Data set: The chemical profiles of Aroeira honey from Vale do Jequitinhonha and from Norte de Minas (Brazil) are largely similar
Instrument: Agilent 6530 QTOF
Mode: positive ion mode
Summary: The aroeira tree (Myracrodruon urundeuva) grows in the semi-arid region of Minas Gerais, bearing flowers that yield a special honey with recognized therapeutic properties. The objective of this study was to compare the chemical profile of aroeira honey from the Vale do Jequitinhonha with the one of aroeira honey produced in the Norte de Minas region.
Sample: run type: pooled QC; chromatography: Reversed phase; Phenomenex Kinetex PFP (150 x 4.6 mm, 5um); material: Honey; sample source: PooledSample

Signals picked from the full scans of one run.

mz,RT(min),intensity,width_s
230.013,9.63,1.5e3,4
118.066,9.63,1.4e3,8
132.044,9.63,1.3e3,5
239.085,9.63,1.1e3,11
345.150,9.64,1.9e3,4
367.077,9.64,1.5e3,7
249.112,9.64,1.1e3,5
319.173,9.64,2.7e3,4
293.100,9.64,1.3e3,4
136.112,9.64,1.2e3,19
369.143,9.64,1.1e3,4
353.113,9.65,1.2e3,6
289.162,9.66,4.3e3,11
128.951,9.66,2.0e3,38
158.097,9.66,1.8e3,7
161.063,9.66,1.5e3,6
365.103,9.66,1.3e3,4
350.120,9.66,1.2e3,4
273.183,9.66,1.1e3,12
289.127,9.66,1.0e3,12
425.196,9.67,1.2e3,5
335.097,9.67,1.1e3,10
120.047,9.67,1.1e3,5
943.995,9.67,1.1e3,11
129.101,9.67,1.1e3,6
120.081,9.68,3.1e3,7
100.932,9.68,1.7e3,3
276.180,9.68,1.6e3,3
367.071,9.68,1.5e3,3
166.087,9.68,1.5e3,4
265.137,9.68,1.2e3,5
334.223,9.69,3.1e3,4
363.111,9.69,1.1e3,15
284.111,9.69,3.2e3,46
349.182,9.69,1.3e3,16
170.996,9.69,1.2e3,10
267.114,9.70,4.7e3,8
263.119,9.70,1.7e3,5
109.074,9.70,1.2e3,8
317.159,9.70,1.2e3,5
126.091,9.70,1.1e3,5
399.123,9.71,1.4e3,5
311.135,9.71,1.3e3,11
315.106,9.71,1.2e3,5
195.065,9.72,3.2e3,6
315.148,9.72,2.7e3,11
367.130,9.72,2.0e3,7
115.054,9.72,1.3e3,3
158.152,9.72,1.2e3,3
331.128,9.73,3.2e3,16
123.043,9.73,1.6e3,6
141.957,9.73,1.5e3,12
340.262,9.73,1.1e3,5
126.948,9.73,1.1e3,15
149.059,9.74,2.2e3,12
357.147,9.74,1.0e3,5
121.029,9.75,2.2e3,9
329.117,9.75,1.0e3,6
347.124,9.75,2.2e3,11
271.087,9.75,1.8e3,5
399.128,9.75,1.8e3,36
211.130,9.75,1.5e3,5
207.032,9.75,1.1e3,26
132.080,9.75,1.1e3,8
353.156,9.76,3.2e3,5
345.151,9.76,2.3e3,5
265.142,9.76,1.4e3,4
162.111,9.76,1.0e3,17
153.138,9.76,1.0e3,17
123.116,9.77,1.3e3,6
151.112,9.77,1.2e3,17
253.105,9.78,2.9e3,5
129.103,9.78,1.3e3,13
335.100,9.78,1.3e3,10
371.121,9.78,1.2e3,10
331.130,9.79,3.7e3,6
347.085,9.79,2.5e3,14
171.055,9.79,2.4e3,3
533.221,9.79,1.6e3,5
249.109,9.79,1.4e3,4
167.069,9.79,1.2e3,19
160.076,9.80,3.1e3,5
409.183,9.80,2.4e3,5
109.065,9.80,1.4e3,4
299.140,9.80,1.1e3,4
293.102,9.80,1.9e3,3
225.102,9.80,1.8e3,3
367.078,9.81,4.6e3,6
311.112,9.81,3.5e3,6
415.252,9.81,2.3e3,4
432.280,9.81,2.1e3,5
122.068,9.81,2.0e3,4
121.098,9.81,1.2e3,8
186.149,9.81,1.2e3,11
195.091,9.82,3.8e3,4
237.106,9.83,1.1e3,2
132.099,9.83,1.1e3,6
324.132,9.84,4.8e3,4
127.039,9.84,1.4e3,10
137.097,9.84,1.4e3,11
312.120,9.84,1.2e3,9
304.118,9.84,1.2e3,12
213.102,9.84,1.2e3,6
229.097,9.85,2.2e3,5
347.125,9.85,2.0e3,6
188.070,9.85,1.1e3,9
137.965,9.85,1.1e3,3
324.135,9.85,3.2e3,4
347.120,9.85,2.0e3,13
357.151,9.85,1.9e3,4
123.081,9.85,1.1e3,8
273.123,9.86,4.1e3,5
128.071,9.86,2.0e3,5
336.107,9.86,1.5e3,5
493.196,9.86,1.2e3,5
133.063,9.86,1.1e3,7
167.033,9.87,1.6e3,4
293.128,9.87,1.2e3,6
304.122,9.87,1.1e3,4
441.297,9.87,1.1e3,16
128.069,9.88,2.2e3,5
451.214,9.88,2.1e3,5
289.125,9.88,1.4e3,6
137.964,9.88,1.2e3,32
158.096,9.88,1.1e3,11
161.066,9.89,1.7e3,3
127.073,9.89,1.5e3,32
279.157,9.89,1.3e3,14
323.109,9.89,1.1e3,7
215.124,9.89,1.0e3,3
513.158,9.90,4.2e3,4
109.071,9.90,1.5e3,3
305.157,9.90,1.2e3,5
311.139,9.90,1.1e3,7
250.143,9.91,1.4e3,5
367.069,9.91,1.4e3,5
204.138,9.91,1.3e3,4
141.055,9.91,1.0e3,6
309.116,9.91,2.0e3,5
172.038,9.91,1.2e3,5
149.096,9.92,4.4e3,5
307.115,9.92,4.4e3,6
131.086,9.92,4.1e3,6
121.100,9.92,1.7e3,9
297.241,9.92,1.6e3,4
145.101,9.92,1.5e3,4
350.129,9.92,1.2e3,5
116.931,9.92,1.2e3,31
116.068,9.92,1.2e3,12
183.098,9.92,1.2e3,5
125.060,9.92,1.2e3,13
163.115,9.93,2.0e3,5
251.091,9.93,1.7e3,4
186.148,9.93,1.4e3,28
141.002,9.93,1.2e3,5
183.102,9.93,1.2e3,8
111.044,9.93,1.2e3,14
247.064,9.93,1.1e3,3
170.118,9.93,1.1e3,8
297.095,9.94,1.8e3,6
271.086,9.94,1.3e3,8
335.107,9.94,1.2e3,6
262.107,9.94,1.2e3,3
125.096,9.94,1.1e3,10
135.044,9.95,4.7e3,5
191.107,9.95,3.2e3,6
304.177,9.95,3.0e3,6
167.107,9.95,1.8e3,5
119.086,9.95,1.3e3,13
153.055,9.95,1.1e3,9
142.122,9.96,2.4e3,7
333.153,9.96,2.2e3,12
120.953,9.96,1.3e3,4
152.903,9.96,1.2e3,9
360.106,9.96,4.1e3,4
161.060,9.96,1.6e3,5
465.190,9.96,1.6e3,4
325.271,9.96,1.0e3,7
267.114,9.97,2.8e3,6
132.100,9.97,1.6e3,6
279.162,9.97,1.0e3,6
109.072,9.98,1.6e3,5
273.096,9.98,1.2e3,15
165.055,9.98,1.0e3,13
350.124,9.99,1.1e3,3
159.067,10.00,3.0e3,4
329.172,10.00,2.2e3,14
382.146,10.00,1.3e3,5
371.163,10.00,1.3e3,4
221.119,10.00,1.3e3,6
308.113,10.01,2.0e3,5
194.115,10.01,1.6e3,7
399.156,10.01,1.5e3,5
309.123,10.02,3.8e3,4
384.156,10.02,3.2e3,3
330.131,10.02,2.1e3,5
158.095,10.02,1.2e3,7
220.134,10.02,1.1e3,4
266.137,10.02,1.1e3,3
109.101,10.02,4.4e3,5
267.062,10.02,2.9e3,23
144.101,10.02,1.1e3,15
310.131,10.02,1.1e3,8
111.092,10.03,1.1e3,14
349.119,10.04,3.5e3,5
129.102,10.04,1.5e3,8
353.156,10.04,1.5e3,10
373.037,10.04,1.3e3,7
126.967,10.04,1.1e3,21
305.155,10.04,1.1e3,29
347.122,10.05,2.4e3,12
393.106,10.05,2.4e3,2
238.107,10.05,1.6e3,5
201.123,10.05,1.6e3,22
315.153,10.05,1.4e3,3
114.066,10.05,1.2e3,11
388.130,10.05,1.2e3,18
167.069,10.06,1.4e3,4
151.075,10.06,1.3e3,5
265.024,10.06,1.1e3,14
127.038,10.07,2.0e3,9
335.103,10.07,1.7e3,12
109.028,10.07,1.2e3,8
499.144,10.07,1.1e3,6
179.070,10.07,4.0e3,4
363.199,10.07,2.5e3,5
155.033,10.07,2.4e3,4
211.092,10.07,1.6e3,6
147.043,10.07,1.5e3,4
341.214,10.08,1.3e3,4
215.126,10.08,1.2e3,13
292.153,10.08,1.2e3,4
147.047,10.08,1.1e3,4
209.115,10.09,4.7e3,5
271.108,10.09,2.4e3,5
109.065,10.09,1.8e3,4
343.135,10.09,1.6e3,7
123.079,10.09,1.1e3,6
234.150,10.09,1.1e3,5
169.125,10.09,1.1e3,3
114.094,10.09,1.1e3,3
367.128,10.10,3.1e3,5
132.044,10.10,2.5e3,12
136.076,10.10,2.3e3,5
261.051,10.10,1.3e3,3
383.097,10.11,4.4e3,4
206.081,10.11,3.9e3,2
362.196,10.11,3.4e3,4
133.065,10.11,2.1e3,5
176.070,10.11,1.6e3,5
123.116,10.11,1.3e3,11
425.160,10.12,3.9e3,5
146.060,10.12,3.6e3,6
150.091,10.12,3.2e3,6
148.075,10.12,2.9e3,6
423.087,10.12,2.7e3,5
231.077,10.12,1.9e3,5
413.070,10.12,1.5e3,7
259.151,10.12,1.3e3,18
357.150,10.12,1.3e3,8
204.065,10.12,1.1e3,4
311.114,10.12,4.3e3,8
418.242,10.12,3.0e3,3
225.149,10.12,2.0e3,5
549.214,10.12,1.5e3,16
367.078,10.13,3.6e3,7
139.111,10.13,3.6e3,4
300.123,10.13,3.0e3,4
314.128,10.13,2.5e3,5
547.199,10.13,1.9e3,7
335.096,10.13,1.3e3,3
460.286,10.13,1.1e3,3
216.120,10.13,1.0e3,5
476.305,10.14,2.1e3,4
103.054,10.14,1.8e3,8
254.117,10.14,1.8e3,5
128.952,10.14,1.7e3,20
188.038,10.14,1.2e3,3
333.184,10.15,2.4e3,17
459.280,10.15,1.8e3,4
149.057,10.15,1.6e3,4
353.302,10.15,1.3e3,6
169.077,10.15,1.1e3,17
112.076,10.16,1.9e3,4
309.124,10.16,1.2e3,9
180.102,10.17,4.7e3,5
267.113,10.17,1.9e3,4
331.136,10.17,1.2e3,3
257.128,10.17,1.2e3,4
307.109,10.17,1.1e3,10
455.181,10.18,4.1e3,5
333.146,10.18,2.2e3,12
110.071,10.18,1.5e3,19
162.092,10.18,3.9e3,5
211.029,10.18,2.3e3,4
134.059,10.18,1.9e3,5
112.955,10.18,1.7e3,8
159.009,10.18,1.5e3,6
131.085,10.18,1.2e3,10
171.092,10.18,1.2e3,5
211.087,10.18,1.1e3,13
147.080,10.19,3.7e3,7
227.108,10.19,2.3e3,7
109.065,10.19,2.3e3,6
255.060,10.19,2.1e3,6
217.104,10.19,1.6e3,13
306.206,10.19,1.2e3,4
262.106,10.19,1.2e3,11
119.049,10.19,1.1e3,3
195.052,10.19,1.1e3,4
377.175,10.19,1.1e3,5
233.079,10.20,3.4e3,7
129.070,10.20,2.5e3,5
200.106,10.20,2.0e3,4
335.101,10.20,1.8e3,5
279.160,10.20,1.6e3,13
205.016,10.20,1.3e3,3
213.072,10.21,2.4e3,2
353.151,10.21,2.0e3,8
244.941,10.21,1.9e3,89
274.106,10.21,1.7e3,3
209.154,10.21,1.6e3,5
144.081,10.21,1.5e3,5
249.146,10.21,1.3e3,4
125.095,10.21,1.3e3,7
207.031,10.21,1.3e3,15
387.141,10.21,1.1e3,4
164.928,10.21,1.0e3,5
495.243,10.22,1.6e3,5
150.125,10.22,1.5e3,21
114.092,10.22,1.2e3,11
127.072,10.22,1.2e3,8
321.094,10.22,1.1e3,19
109.075,10.23,1.5e3,20
315.153,10.23,1.5e3,10
420.156,10.23,3.7e3,4
181.085,10.23,1.8e3,7
241.096,10.23,1.6e3,4
223.093,10.23,1.1e3,7
348.105,10.24,2.3e3,27
261.124,10.24,1.8e3,5
251.119,10.25,1.7e3,3
227.111,10.25,1.6e3,4
301.194,10.25,1.4e3,7
153.132,10.26,1.3e3,5
159.067,10.27,3.1e3,4
338.091,10.27,2.5e3,7
197.071,10.27,1.8e3,5
273.098,10.27,1.6e3,7
135.043,10.28,4.3e3,10
253.098,10.28,1.5e3,4
135.116,10.29,2.5e3,5
323.140,10.29,1.5e3,6
134.892,10.29,1.3e3,23
189.127,10.29,4.1e3,4
165.127,10.29,3.1e3,5
350.128,10.29,3.1e3,14
147.117,10.29,2.9e3,4
439.185,10.29,2.1e3,6
297.098,10.29,1.8e3,7
293.125,10.29,1.6e3,7
308.108,10.29,1.5e3,8
128.949,10.29,1.4e3,4
441.803,10.29,1.3e3,6
119.085,10.30,4.3e3,5
309.103,10.30,3.4e3,6
161.131,10.30,2.8e3,4
416.250,10.30,1.4e3,5
225.107,10.30,1.4e3,4
163.114,10.30,1.2e3,6
133.064,10.30,1.1e3,16
121.101,10.31,2.8e3,5
363.115,10.31,1.2e3,11
167.106,10.31,1.1e3,6
365.101,10.32,2.9e3,8
185.108,10.32,1.5e3,5
289.125,10.32,1.4e3,7
279.158,10.32,1.3e3,8
215.125,10.32,1.1e3,11
288.123,10.33,4.1e3,4
105.034,10.33,1.2e3,26
137.060,10.34,2.2e3,7
258.113,10.34,1.6e3,5
425.160,10.34,1.6e3,9
128.952,10.34,1.3e3,5
367.128,10.34,2.9e3,6
270.113,10.34,2.0e3,4
368.134,10.34,1.4e3,5
304.190,10.34,1.1e3,3
170.995,10.35,1.1e3,24
111.044,10.37,2.6e3,3
943.995,10.37,1.4e3,12
243.940,10.37,1.2e3,10
216.981,10.37,1.1e3,4
137.095,10.38,2.1e3,12
335.102,10.38,2.0e3,10
391.285,10.38,1.5e3,23
144.078,10.38,1.1e3,4
265.099,10.38,1.0e3,7
283.107,10.39,4.8e3,5
